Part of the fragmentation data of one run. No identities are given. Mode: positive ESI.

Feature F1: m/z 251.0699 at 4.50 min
abundant, over 33%: 251.0721
less abundant, 8 to 33%: 98.0268 / 133.9687 / 150.9595 / 174.9814 / 193.0181 / 193.1733 / 205.9385 / 228.0544 / 228.1623 / 230.0196 / 232.9321 / 235.0572 / 242.2621

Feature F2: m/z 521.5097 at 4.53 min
abundant, over 33%: 507.5028
less abundant, 8 to 33%: 247.9338 / 308.9326 / 341.9039 / 395.4873 / 400.0979 / 404.4814 / 427.1227 / 440.8784 / 472.0722 / 498.4920 / 498.6981 / 498.9910 / 508.0064

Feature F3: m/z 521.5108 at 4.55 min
abundant, over 33%: 498.5001 / 507.5025 / 510.0067
less abundant, 8 to 33%: 247.9314 / 331.9018 / 411.8176 / 426.1433 / 429.7792 / 443.1601 / 460.7891 / 486.3571 / 498.8370 / 503.9705 / 508.4856

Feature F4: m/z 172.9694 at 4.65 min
abundant, over 33%: 150.0156
less abundant, 8 to 33%: 113.1334 / 124.0181 / 130.0090 / 151.0106 / 151.0700 / 153.0695 / 153.9519 / 155.1056 / 170.0508 / 172.9655
low abundance, up to 8%: 132.0035 / 148.0219 / 168.0248

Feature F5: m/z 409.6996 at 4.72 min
abundant, over 33%: 409.6994
low abundance, up to 8%: 130.0656 / 131.0696 / 331.6724 / 339.1600 / 345.1667 / 347.1810 / 347.6695 / 360.1799 / 360.6810 / 395.6996 / 396.1976 / 400.7026 / 402.7023

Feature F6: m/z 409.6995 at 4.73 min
abundant, over 33%: 409.6987
less abundant, 8 to 33%: 130.0675
low abundance, up to 8%: 131.0662 / 170.0603 / 211.2249 / 247.0245 / 296.1343 / 316.8499 / 343.9396 / 370.8856 / 388.8965 / 389.8859 / 395.7016 / 402.7028

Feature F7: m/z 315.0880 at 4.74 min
abundant, over 33%: 282.0500 / 315.0896
less abundant, 8 to 33%: 149.0586 / 254.0609 / 259.0994 / 271.0548 / 300.0597 / 313.1460
low abundance, up to 8%: 150.0654 / 239.0297 / 261.0786 / 262.9159 / 270.9221 / 276.8872

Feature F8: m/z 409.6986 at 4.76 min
abundant, over 33%: 409.7025
less abundant, 8 to 33%: 308.0272 / 333.6770 / 335.4097 / 339.1467 / 344.0540 / 360.0010 / 360.1896 / 364.1360 / 365.9556 / 370.8898 / 388.8931 / 390.6854 / 405.1246

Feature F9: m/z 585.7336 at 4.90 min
abundant, over 33%: 585.7342
less abundant, 8 to 33%: 159.0896 / 181.1266 / 411.8744 / 441.1962 / 449.4519 / 461.1717 / 466.3204 / 471.1130 / 521.2075 / 548.9511 / 555.4318 / 559.1429 / 567.6770

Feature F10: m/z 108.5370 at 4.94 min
abundant, over 33%: 87.0031 / 96.0082 / 100.0247

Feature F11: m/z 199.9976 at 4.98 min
abundant, over 33%: 176.0431 / 176.9780 / 200.0011
less abundant, 8 to 33%: 106.9944 / 125.0026 / 157.9997 / 158.9729 / 159.0055 / 159.9656 / 174.9764 / 175.9805 / 176.0163 / 185.0469 / 194.0517

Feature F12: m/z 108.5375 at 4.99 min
abundant, over 33%: 87.0021 / 96.0045 / 98.0166

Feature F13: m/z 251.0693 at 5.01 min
abundant, over 33%: 251.0713
less abundant, 8 to 33%: 132.0525 / 165.0212 / 171.9103 / 200.9504 / 209.0961 / 234.9539 / 238.9143
low abundance, up to 8%: 149.0134 / 149.0583 / 175.1332 / 178.1330 / 203.1034 / 240.0921

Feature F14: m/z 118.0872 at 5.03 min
abundant, over 33%: 118.0867
less abundant, 8 to 33%: 91.0528

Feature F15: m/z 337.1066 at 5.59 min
abundant, over 33%: 337.1089
less abundant, 8 to 33%: 245.1406 / 294.9224
low abundance, up to 8%: 123.0164 / 125.0184 / 140.9192 / 185.0128 / 203.0241 / 221.0333 / 276.9125 / 279.0709 / 285.0128 / 314.9404 / 315.0803

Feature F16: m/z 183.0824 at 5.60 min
abundant, over 33%: 161.0410 / 183.0810
less abundant, 8 to 33%: 84.9592 / 105.0343 / 113.9644 / 115.9772 / 129.0008 / 131.9838 / 170.0408 / 172.9684 / 172.9978 / 176.9844 / 177.0522 / 179.0419

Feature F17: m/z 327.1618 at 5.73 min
abundant, over 33%: 327.1625
less abundant, 8 to 33%: 227.0643 / 239.0685 / 243.0959 / 260.9223 / 271.0991 / 285.1114 / 297.1109
low abundance, up to 8%: 251.1296 / 261.1063 / 282.1007 / 302.0945 / 309.0882 / 314.1062

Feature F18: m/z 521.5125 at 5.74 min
abundant, over 33%: 498.4951 / 507.4976
less abundant, 8 to 33%: 95.0849 / 162.0555 / 268.8783 / 275.3435 / 350.9684 / 381.3514 / 386.8522 / 443.9125 / 485.2969 / 496.3313 / 498.3943 / 519.0052

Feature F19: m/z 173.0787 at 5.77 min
abundant, over 33%: 150.0151
less abundant, 8 to 33%: 132.0072 / 133.0236 / 161.0851 / 173.0806
low abundance, up to 8%: 80.9937 / 95.0868 / 97.0659 / 145.0307 / 148.0173 / 149.9452 / 151.9402 / 156.9597

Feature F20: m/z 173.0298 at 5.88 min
abundant, over 33%: 150.0150
less abundant, 8 to 33%: 84.9604 / 132.0056 / 133.0028 / 138.9968 / 146.0338 / 151.0124 / 152.0159 / 165.0499 / 168.0153
low abundance, up to 8%: 149.0608 / 155.9722 / 162.0069

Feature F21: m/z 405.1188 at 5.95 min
abundant, over 33%: 405.1221
less abundant, 8 to 33%: 231.0672 / 347.0811 / 375.0746 / 390.1016
low abundance, up to 8%: 137.0751 / 141.0215 / 202.1032 / 218.9783 / 332.0493 / 333.8879 / 345.2384 / 348.0823 / 369.6929

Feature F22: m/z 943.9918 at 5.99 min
abundant, over 33%: 943.9903
less abundant, 8 to 33%: 217.0944 / 397.8548 / 490.0119 / 542.9849 / 555.2579 / 733.7595 / 758.3981 / 826.1396 / 858.6287 / 885.4426 / 910.5969 / 917.1806 / 921.9950

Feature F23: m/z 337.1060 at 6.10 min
abundant, over 33%: 337.1060
less abundant, 8 to 33%: 156.9702 / 161.0393 / 163.0022 / 212.9752 / 234.9678 / 265.9937 / 292.0505 / 299.9286 / 314.9071 / 331.9320 / 335.1727
low abundance, up to 8%: 260.9247 / 298.1274

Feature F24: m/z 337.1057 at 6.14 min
abundant, over 33%: 337.1073
less abundant, 8 to 33%: 110.9866 / 177.0483 / 205.0491 / 264.0714 / 276.9110 / 287.0579 / 294.9224 / 314.1019 / 335.2144
low abundance, up to 8%: 209.0917 / 235.0879 / 298.9215 / 301.8488

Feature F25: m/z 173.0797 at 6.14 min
abundant, over 33%: 150.0145 / 173.0824
less abundant, 8 to 33%: 84.9596 / 131.0019 / 133.9819 / 141.0037 / 148.9682 / 151.0125 / 168.0308
low abundance, up to 8%: 132.0022 / 135.1207 / 156.9581

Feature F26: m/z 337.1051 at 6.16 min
abundant, over 33%: 337.1052
less abundant, 8 to 33%: 294.9211 / 312.9230 / 335.2244
low abundance, up to 8%: 131.0010 / 167.0326 / 183.0137 / 183.0662 / 252.9973 / 266.9562 / 278.9789 / 284.1703 / 286.0094 / 290.9014

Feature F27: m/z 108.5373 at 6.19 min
abundant, over 33%: 87.0070 / 96.0120 / 104.0297
less abundant, 8 to 33%: 96.1116

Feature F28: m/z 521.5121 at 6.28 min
abundant, over 33%: 498.5001 / 507.4964 / 508.0106 / 519.0099
less abundant, 8 to 33%: 95.0109 / 117.9996 / 251.2175 / 373.9832 / 403.6678 / 406.1349 / 451.5045 / 472.8530 / 498.9858 / 507.4028

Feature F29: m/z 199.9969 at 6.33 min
abundant, over 33%: 176.0151 / 199.9976
less abundant, 8 to 33%: 158.0014 / 158.9716 / 167.0370 / 175.9761 / 176.0496 / 176.9771 / 185.0467 / 185.1370 / 194.0506 / 194.9899 / 197.0938 / 198.0679

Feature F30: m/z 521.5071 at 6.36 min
abundant, over 33%: 184.0737
less abundant, 8 to 33%: 177.0541 / 498.4925 / 507.5014 / 518.3213 / 519.3271
low abundance, up to 8%: 235.9833 / 260.1009 / 303.8597 / 389.1945 / 459.9715 / 488.8757 / 511.0381 / 519.0198

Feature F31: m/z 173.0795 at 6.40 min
abundant, over 33%: 132.0029 / 150.0124
less abundant, 8 to 33%: 75.0462 / 117.0694 / 131.9750 / 135.0491 / 143.9951 / 151.0182 / 158.0691 / 167.9473 / 168.0228 / 170.1986 / 171.0483 / 173.0818

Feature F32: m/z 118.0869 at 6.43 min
abundant, over 33%: 118.0867
low abundance, up to 8%: 118.5680

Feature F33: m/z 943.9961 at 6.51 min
abundant, over 33%: 943.9986
less abundant, 8 to 33%: 365.2056 / 398.8633 / 425.4621 / 433.8448 / 553.3657 / 606.7632 / 652.0163 / 668.7068 / 691.7106 / 719.9048 / 756.8875 / 772.6785 / 778.7963

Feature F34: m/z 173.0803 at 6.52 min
abundant, over 33%: 150.0145
less abundant, 8 to 33%: 118.9857 / 131.9297 / 132.0030 / 149.9609 / 149.9874 / 157.0744 / 168.0276 / 170.0387 / 171.0109 / 173.0781
low abundance, up to 8%: 155.0867 / 155.9759

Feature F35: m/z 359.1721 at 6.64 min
abundant, over 33%: 359.1729
less abundant, 8 to 33%: 156.0363
low abundance, up to 8%: 158.9977 / 209.0446 / 228.0635 / 237.0759 / 290.9148 / 293.0605 / 311.0661 / 331.9848 / 337.2064 / 350.1660 / 352.0467 / 354.3441

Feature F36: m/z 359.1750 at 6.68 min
abundant, over 33%: 359.1747
less abundant, 8 to 33%: 103.9716 / 105.0335 / 156.0430 / 239.0651 / 256.8777 / 270.9120 / 291.8974 / 299.8997 / 306.9086 / 313.8756 / 333.0963 / 338.9134 / 339.4078

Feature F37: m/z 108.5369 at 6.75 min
abundant, over 33%: 87.0048 / 96.0095 / 98.0108 / 100.0354 / 107.0234

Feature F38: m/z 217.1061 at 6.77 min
abundant, over 33%: 161.0364 / 184.0550 / 193.0587 / 217.1037
less abundant, 8 to 33%: 155.0719 / 170.0416 / 174.9707 / 179.0486 / 194.0238 / 200.0487 / 203.0593 / 208.0592 / 210.9529 / 212.0500

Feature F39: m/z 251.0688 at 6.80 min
abundant, over 33%: 251.0722
less abundant, 8 to 33%: 162.9949 / 181.1058 / 195.0611 / 200.9553 / 207.1244 / 216.9628 / 227.9557 / 229.9906 / 233.1698 / 234.9374
low abundance, up to 8%: 125.0270 / 159.0151 / 211.9658

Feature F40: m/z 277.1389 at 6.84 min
abundant, over 33%: 277.1397
less abundant, 8 to 33%: 229.9980
low abundance, up to 8%: 93.0690 / 131.0040 / 149.0108 / 156.0123 / 156.0386 / 167.0286 / 185.0146 / 218.1181 / 234.9497 / 252.9605 / 253.0102 / 275.0856

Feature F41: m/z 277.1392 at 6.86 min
abundant, over 33%: 277.1376
less abundant, 8 to 33%: 229.9920
low abundance, up to 8%: 84.9609 / 99.9871 / 105.0678 / 131.0023 / 156.0402 / 167.0249 / 208.9491 / 216.9689 / 234.9494 / 243.9153 / 248.0134 / 268.0658

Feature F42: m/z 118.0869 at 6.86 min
abundant, over 33%: 118.0875
less abundant, 8 to 33%: 118.1216

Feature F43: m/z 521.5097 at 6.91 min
abundant, over 33%: 498.5000 / 507.5020
less abundant, 8 to 33%: 131.0562 / 195.0792 / 229.9211 / 319.9275 / 338.8496 / 346.9825 / 428.0771 / 433.9372 / 449.7822 / 498.4489 / 499.4897 / 507.9970

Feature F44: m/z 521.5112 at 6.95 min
abundant, over 33%: 104.1074 / 184.0749
less abundant, 8 to 33%: 91.0528 / 105.1103 / 124.9974 / 498.4966 / 507.4957 / 508.0000
low abundance, up to 8%: 247.9340 / 331.2303 / 446.8502 / 468.8768 / 502.3220 / 510.5086

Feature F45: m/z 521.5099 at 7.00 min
abundant, over 33%: 184.0744
less abundant, 8 to 33%: 104.1075 / 124.9975 / 135.1214 / 265.0997 / 281.0778 / 303.0401 / 331.8852 / 376.8338 / 464.0572 / 498.4939 / 502.3325 / 507.4994 / 508.0112

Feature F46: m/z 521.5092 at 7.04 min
abundant, over 33%: 507.4993
less abundant, 8 to 33%: 199.9077 / 207.8796 / 262.9228 / 380.9426 / 395.4739 / 419.3087 / 426.8167 / 439.3283 / 450.1905 / 451.4928 / 464.9161 / 498.5042 / 516.5037

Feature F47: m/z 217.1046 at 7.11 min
abundant, over 33%: 193.0561 / 217.1067
less abundant, 8 to 33%: 128.0683 / 157.0334 / 157.0708 / 161.0332 / 175.0559 / 179.0305 / 182.0959 / 184.0582 / 185.0594 / 193.0034 / 196.0978 / 207.0464

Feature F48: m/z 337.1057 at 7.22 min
abundant, over 33%: 337.1073
less abundant, 8 to 33%: 118.9986 / 122.8784 / 170.0910 / 189.0883 / 217.0653 / 219.0203 / 254.0815 / 281.0003 / 289.0966 / 290.8943 / 308.9148 / 310.0944 / 321.3834

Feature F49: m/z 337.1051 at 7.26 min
abundant, over 33%: 337.1076
less abundant, 8 to 33%: 135.1167 / 308.7890 / 308.9222 / 314.1037
low abundance, up to 8%: 265.9353 / 273.9033 / 286.1611 / 295.9582 / 299.1113 / 309.8796 / 313.1393 / 314.9290 / 330.0414

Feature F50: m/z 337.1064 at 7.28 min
abundant, over 33%: 337.1046
less abundant, 8 to 33%: 177.0065 / 306.1019
low abundance, up to 8%: 227.0929 / 234.9361 / 238.0710 / 241.9479 / 248.9475 / 258.9238 / 276.3140 / 291.9192 / 294.9082 / 302.2320 / 317.9277

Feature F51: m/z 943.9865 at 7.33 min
abundant, over 33%: 943.9931
less abundant, 8 to 33%: 349.1393 / 432.0864 / 469.0485 / 648.6431 / 683.2643 / 702.8118 / 718.6573 / 722.0538 / 744.6997 / 755.2162 / 832.2308 / 857.5456 / 921.9899

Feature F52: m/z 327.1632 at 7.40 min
abundant, over 33%: 327.1607
less abundant, 8 to 33%: 185.0616 / 212.0939 / 227.0657 / 239.0749 / 254.0891 / 271.1009 / 285.1127 / 286.9397 / 297.1074 / 299.9250
low abundance, up to 8%: 260.0867 / 282.9291 / 302.1080

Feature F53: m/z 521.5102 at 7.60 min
abundant, over 33%: 498.4922 / 507.4947
less abundant, 8 to 33%: 291.2224 / 402.1179 / 451.4871 / 470.8564 / 477.4375 / 480.4647 / 498.5310 / 499.0030 / 508.0091 / 508.5163 / 509.9940 / 519.0115

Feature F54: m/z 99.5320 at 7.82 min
abundant, over 33%: 96.0088 / 97.0323 / 99.5287

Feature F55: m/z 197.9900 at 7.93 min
abundant, over 33%: 174.9709
less abundant, 8 to 33%: 84.9601 / 146.9620 / 156.9705 / 162.1039 / 175.9714 / 176.0453 / 177.0976 / 178.9927 / 179.0495 / 189.0727 / 191.0621 / 192.9893 / 194.0567

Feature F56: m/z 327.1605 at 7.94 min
abundant, over 33%: 327.1624
less abundant, 8 to 33%: 285.1131 / 311.1393
low abundance, up to 8%: 159.0434 / 230.9272 / 239.0726 / 259.0927 / 271.0968 / 276.9008 / 287.9664 / 289.9244 / 293.0946 / 295.1301 / 314.1010

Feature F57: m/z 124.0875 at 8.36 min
abundant, over 33%: 124.0885
less abundant, 8 to 33%: 100.0309 / 111.0210
low abundance, up to 8%: 83.0581 / 102.9711 / 115.9642

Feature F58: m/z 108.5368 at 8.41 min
abundant, over 33%: 87.0056 / 95.0360 / 96.0082
less abundant, 8 to 33%: 77.9985

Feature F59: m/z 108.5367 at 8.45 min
abundant, over 33%: 87.0084 / 96.0107 / 96.0541
less abundant, 8 to 33%: 86.0069 / 89.9535

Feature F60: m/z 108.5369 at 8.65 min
abundant, over 33%: 98.0159
less abundant, 8 to 33%: 82.0147 / 87.0080 / 97.9469

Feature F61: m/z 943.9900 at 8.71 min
abundant, over 33%: 943.9937
less abundant, 8 to 33%: 277.0414 / 287.9431 / 646.6331 / 877.1174 / 888.5945
low abundance, up to 8%: 435.8307 / 555.0762 / 641.2830 / 654.7231 / 667.6721 / 698.6085 / 796.1909 / 860.5460

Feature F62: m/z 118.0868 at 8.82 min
abundant, over 33%: 118.0868
low abundance, up to 8%: 87.0455

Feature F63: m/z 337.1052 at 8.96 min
abundant, over 33%: 337.1040
less abundant, 8 to 33%: 124.0080 / 148.9906 / 164.9959 / 170.9662 / 200.0877 / 250.0921 / 275.6988 / 294.0182 / 305.1843 / 319.2882 / 324.1662 / 326.9250 / 335.2131

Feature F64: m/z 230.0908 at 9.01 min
abundant, over 33%: 175.0393 / 187.0395 / 213.0539 / 230.0897
less abundant, 8 to 33%: 148.0322 / 159.0459 / 163.0393 / 169.0672 / 173.0618 / 182.9354 / 198.9821 / 201.0582 / 211.0771 / 214.0674

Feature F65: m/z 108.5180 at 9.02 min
abundant, over 33%: 78.0001 / 81.0435 / 87.0048 / 88.0239 / 93.0251 / 96.0108

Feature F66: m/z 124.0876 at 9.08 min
abundant, over 33%: 124.0891
less abundant, 8 to 33%: 98.0235 / 101.9479 / 109.0079
low abundance, up to 8%: 84.9542

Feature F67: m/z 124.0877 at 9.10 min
abundant, over 33%: 124.0878
low abundance, up to 8%: 89.0227

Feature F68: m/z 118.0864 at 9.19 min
abundant, over 33%: 118.0857
low abundance, up to 8%: 115.9636

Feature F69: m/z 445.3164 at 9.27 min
abundant, over 33%: 241.2168
less abundant, 8 to 33%: 241.1893 / 242.2301 / 427.3183 / 443.3404
low abundance, up to 8%: 184.1800 / 262.9235 / 349.2132 / 387.3701 / 396.9121 / 408.0692 / 411.8227 / 414.8641 / 415.1816

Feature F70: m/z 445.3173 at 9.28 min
abundant, over 33%: 241.2171
less abundant, 8 to 33%: 183.1779 / 242.2192 / 427.3157
low abundance, up to 8%: 97.0999 / 187.0950 / 195.0619 / 254.8418 / 275.0344 / 278.9206 / 304.9168 / 313.2041 / 428.2553 / 433.9221

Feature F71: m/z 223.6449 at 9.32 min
abundant, over 33%: 212.1342
less abundant, 8 to 33%: 83.0836 / 84.9585 / 149.0133 / 167.0266 / 188.1372 / 203.1281 / 207.9657 / 221.1512
low abundance, up to 8%: 95.0846 / 99.1169 / 113.1299 / 139.9898 / 156.9863

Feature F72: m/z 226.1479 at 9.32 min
abundant, over 33%: 149.0115 / 167.0237 / 203.1338 / 212.1365
less abundant, 8 to 33%: 95.0849 / 109.1023 / 112.9911 / 131.0028 / 155.1437 / 194.1272 / 213.0548
low abundance, up to 8%: 175.0404 / 203.8251 / 214.0688

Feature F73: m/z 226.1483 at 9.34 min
abundant, over 33%: 149.0134 / 167.0245 / 203.1326 / 212.1379
less abundant, 8 to 33%: 85.0996 / 95.0861 / 123.1265 / 131.0014 / 131.1027 / 144.0001 / 185.0421 / 185.1090 / 213.0574 / 214.0611

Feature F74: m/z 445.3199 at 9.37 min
abundant, over 33%: 241.2184
less abundant, 8 to 33%: 242.2230 / 245.1418 / 427.3050
low abundance, up to 8%: 99.1155 / 128.0532 / 165.1674 / 337.3737 / 339.8394 / 347.9133 / 384.8748 / 395.8551 / 412.3838 / 418.3160

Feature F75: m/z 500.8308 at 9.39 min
abundant, over 33%: 500.8301
low abundance, up to 8%: 261.1573 / 289.1900 / 322.1996 / 339.1076 / 345.2243 / 373.7452 / 421.2917 / 430.7971 / 435.8796 / 486.8316 / 487.3370 / 487.8476 / 498.3201

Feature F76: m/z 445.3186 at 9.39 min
abundant, over 33%: 241.2185
less abundant, 8 to 33%: 187.0907 / 427.3071
low abundance, up to 8%: 123.0851 / 184.1836 / 242.2235 / 245.1393 / 277.0121 / 329.2075 / 368.9002 / 388.1792 / 398.2844 / 398.7702 / 402.1394

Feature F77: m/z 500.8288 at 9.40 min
abundant, over 33%: 500.8299
low abundance, up to 8%: 262.1652 / 277.1712 / 284.1445 / 302.0481 / 302.6982 / 317.2050 / 344.2146 / 366.7209 / 373.7475 / 379.7381 / 387.7456 / 444.2849 / 487.3287

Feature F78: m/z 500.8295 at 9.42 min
abundant, over 33%: 500.8300
less abundant, 8 to 33%: 317.2100 / 373.7413 / 430.2856
low abundance, up to 8%: 122.0979 / 214.9748 / 288.9125 / 327.1632 / 337.2264 / 338.8353 / 456.9477 / 463.0149 / 491.8192 / 492.9972

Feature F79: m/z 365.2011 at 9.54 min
abundant, over 33%: 337.2075 / 338.2017
less abundant, 8 to 33%: 149.0264 / 349.8530 / 355.2206
low abundance, up to 8%: 191.0931 / 195.0531 / 214.9453 / 251.0010 / 300.8960 / 320.1805 / 320.8788 / 322.2315 / 349.0569

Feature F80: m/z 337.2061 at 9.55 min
abundant, over 33%: 111.1169 / 137.1322 / 200.8965 / 200.9693 / 280.2120 / 283.1432 / 284.8079 / 286.8618 / 293.8978 / 333.0926 / 335.1726 / 337.2089
less abundant, 8 to 33%: 183.0013 / 281.1485

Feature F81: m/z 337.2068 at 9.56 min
abundant, over 33%: 337.2076
less abundant, 8 to 33%: 119.0176 / 131.0022 / 132.0069 / 136.9220 / 185.0054 / 189.0030 / 205.0163 / 221.0063 / 229.0864 / 252.9406 / 285.1245 / 323.9175 / 335.1866

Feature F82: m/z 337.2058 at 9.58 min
abundant, over 33%: 337.2074
less abundant, 8 to 33%: 178.0337 / 206.8868 / 212.8728 / 229.0874 / 233.0334 / 252.1248 / 275.8899 / 285.0808 / 319.1974 / 323.8908 / 326.9214 / 331.8852 / 335.1636

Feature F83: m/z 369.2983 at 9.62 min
abundant, over 33%: 369.3016
less abundant, 8 to 33%: 158.9624 / 201.1605 / 202.9501 / 218.9410 / 290.9113 / 308.9055 / 318.3895 / 349.8733 / 357.8123 / 366.0087
low abundance, up to 8%: 201.8693 / 229.0841 / 320.9973

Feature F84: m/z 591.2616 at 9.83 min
abundant, over 33%: 591.2598
less abundant, 8 to 33%: 487.2459 / 531.2435
low abundance, up to 8%: 401.6642 / 430.1844 / 445.2393 / 457.2229 / 458.2068 / 473.2419 / 474.2345 / 488.2578 / 505.2221 / 532.2462 / 533.2606

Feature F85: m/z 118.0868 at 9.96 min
abundant, over 33%: 118.0883
less abundant, 8 to 33%: 94.9453
low abundance, up to 8%: 76.9127 / 112.9542

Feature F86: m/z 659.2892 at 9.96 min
abundant, over 33%: 659.2864
less abundant, 8 to 33%: 639.3219 / 657.2959
low abundance, up to 8%: 330.7854 / 358.1304 / 361.0448 / 402.9203 / 411.2296 / 523.2550 / 582.2482 / 583.2574 / 611.2401 / 638.3082 / 657.3591

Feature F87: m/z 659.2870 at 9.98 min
abundant, over 33%: 659.2882
less abundant, 8 to 33%: 328.3903 / 458.8267 / 527.7108 / 656.3888
low abundance, up to 8%: 119.0760 / 172.1014 / 238.9124 / 267.0591 / 282.1119 / 498.9351 / 502.7425 / 509.7309 / 633.4293

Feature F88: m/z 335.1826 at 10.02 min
abundant, over 33%: 241.2182 / 335.1844
less abundant, 8 to 33%: 97.9805 / 123.1141 / 124.1187 / 203.0245 / 235.0968 / 261.0657 / 269.8794 / 284.8539 / 292.0688 / 317.0291 / 317.2847 / 331.2166

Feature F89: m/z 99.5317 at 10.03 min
abundant, over 33%: 88.0041 / 97.0257

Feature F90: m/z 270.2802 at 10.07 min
abundant, over 33%: 270.2833
less abundant, 8 to 33%: 132.9844 / 190.9023 / 226.2576 / 227.9419
low abundance, up to 8%: 175.0793 / 179.0862 / 192.9110 / 194.8967 / 248.0203

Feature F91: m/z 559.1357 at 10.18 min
abundant, over 33%: 559.1309
low abundance, up to 8%: 132.9799 / 155.0992 / 223.0572 / 228.9332 / 299.0778 / 331.6685 / 392.8767 / 432.5001 / 447.1105 / 467.8255 / 467.8631 / 510.7384 / 549.0516

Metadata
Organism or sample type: Citrus sinensis
MS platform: maXis 4G
Preparation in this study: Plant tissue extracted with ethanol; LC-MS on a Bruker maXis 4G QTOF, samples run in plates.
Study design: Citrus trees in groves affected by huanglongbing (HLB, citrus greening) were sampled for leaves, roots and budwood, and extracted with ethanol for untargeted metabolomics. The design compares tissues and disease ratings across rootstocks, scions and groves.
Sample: strain: Hamlin; genotype: rootstock: Swingle; material: Budwood; health: Survivor; hlb disease rating: 1
Project: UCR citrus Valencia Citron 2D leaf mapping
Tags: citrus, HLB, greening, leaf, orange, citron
